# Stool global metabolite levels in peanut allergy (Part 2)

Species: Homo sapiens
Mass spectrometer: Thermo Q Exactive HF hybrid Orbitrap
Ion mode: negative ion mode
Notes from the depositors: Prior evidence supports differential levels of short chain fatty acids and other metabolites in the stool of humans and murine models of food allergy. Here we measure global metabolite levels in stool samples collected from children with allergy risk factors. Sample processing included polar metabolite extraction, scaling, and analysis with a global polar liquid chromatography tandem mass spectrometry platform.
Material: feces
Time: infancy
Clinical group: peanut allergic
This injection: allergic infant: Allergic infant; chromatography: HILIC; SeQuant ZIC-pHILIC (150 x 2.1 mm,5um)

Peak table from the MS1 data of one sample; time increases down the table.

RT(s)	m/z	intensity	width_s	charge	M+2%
5	174.985	4.0e5	8	-	-
5	164.071	6.7e4	6	-	-
6	207.051	1.0e5	8	-	-
6	181.071	7.7e4	10	-	-
6	112.963	7.2e4	13	-	-
6	209.066	6.4e4	8	-	-
7	90.970	4.0e5	5	-	-
7	145.050	3.9e5	7	1	-
7	125.035	3.8e5	9	-	-
7	124.040	3.6e5	10	1	-
7	89.008	3.5e5	12	-	-
7	135.044	2.7e5	9	1	-
7	164.071	2.5e5	6	-	-
7	179.055	2.4e5	11	-	-
7	80.011	2.1e5	5	-	-
7	135.066	1.8e5	8	-	-
7	136.076	1.7e5	5	-	-
7	80.964	1.6e5	5	-	-
7	85.028	1.6e5	15	-	-
7	233.104	1.5e5	5	-	-
7	84.990	1.5e5	9	-	-
7	122.967	1.4e5	7	-	-
7	122.024	1.4e5	9	-	-
7	146.024	1.4e5	4	-	-
7	163.060	1.4e5	7	-	-
7	71.013	1.3e5	12	-	-
7	98.966	1.3e5	5	-	-
7	100.040	1.3e5	14	-	-
7	150.055	1.3e5	10	-	-
7	131.034	1.3e5	8	-	-
7	112.051	1.2e5	5	-	-
7	108.044	1.1e5	7	-	-
7	151.039	1.1e5	16	-	-
7	121.050	1.0e5	8	-	-
7	124.001	1.0e5	5	-	-
7	144.066	9.9e4	5	-	-
7	112.040	9.4e4	15	-	-
7	136.040	9.3e4	5	-	-
7	148.043	8.6e4	7	-	-
7	204.124	8.5e4	10	-	-
7	135.065	8.2e4	12	-	-
7	127.039	8.2e4	7	-	-
7	160.061	8.1e4	11	-	-
7	185.129	7.5e4	7	-	-
7	126.055	7.4e4	4	-	-
7	110.024	7.4e4	9	-	-
7	193.071	7.4e4	10	-	-
7	99.044	7.3e4	12	-	-
7	178.087	7.1e4	7	-	-
7	171.113	7.0e4	7	-	-
7	83.013	6.8e4	7	-	-
7	184.061	6.8e4	10	-	-
7	165.055	6.4e4	8	-	-
7	138.055	6.3e4	11	-	-
7	139.051	5.6e4	7	-	-
9	115.076	3.2e5	20	-	-
9	98.024	2.6e5	27	-	-
9	74.024	1.8e5	11	-	-
9	281.248	1.8e5	9	1	-
9	171.138	1.6e5	21	1	-
9	199.170	1.4e5	12	1	-
9	199.076	1.4e5	6	-	-
9	165.040	1.4e5	9	-	-
9	129.091	1.0e5	12	-	-
9	279.233	1.0e5	9	1	-
9	233.154	8.6e4	21	1	-
10	89.009	1.7e5	22	-	-
12	86.024	5.7e4	8	-	-
14	93.000	1.4e5	16	-	-
17	124.040	7.2e4	7	-	-
18	234.169	6.8e4	66	-	-
22	109.040	6.8e4	43	-	-
23	93.034	3.1e5	157	-	-
38	106.040	4.3e5	9	-	-
44	101.023	8.0e4	53	-	-
56	80.011	5.8e4	19	-	-
82	91.039	5.8e4	69	-	-
94	400.868	9.4e4	144	-	-
94	92.021	6.7e4	96	-	-
107	103.998	7.9e4	78	1	-
115	80.011	8.1e4	101	-	-
117	272.922	6.8e4	137	-	-
119	74.990	6.9e4	145	-	-
122	294.904	1.4e5	139	-	-
125	228.932	2.6e5	135	-	-
129	92.021	7.3e4	58	-	-
137	90.970	1.7e5	123	-	-
142	122.967	2.9e5	129	-	-
146	166.957	3.0e5	139	-	-
146	184.968	1.4e5	127	-	-
146	334.896	9.6e4	142	-	-
146	103.998	6.7e4	51	-	-
148	106.040	2.7e5	9	-	-
161	364.163	1.9e5	15	2	-
161	789.355	1.6e5	13	1	-
161	334.153	6.2e4	15	2	-
162	278.225	2.4e5	14	2	-
162	747.345	1.5e5	15	1	-
162	573.329	1.0e5	14	1	-
162	531.318	1.0e5	13	1	-
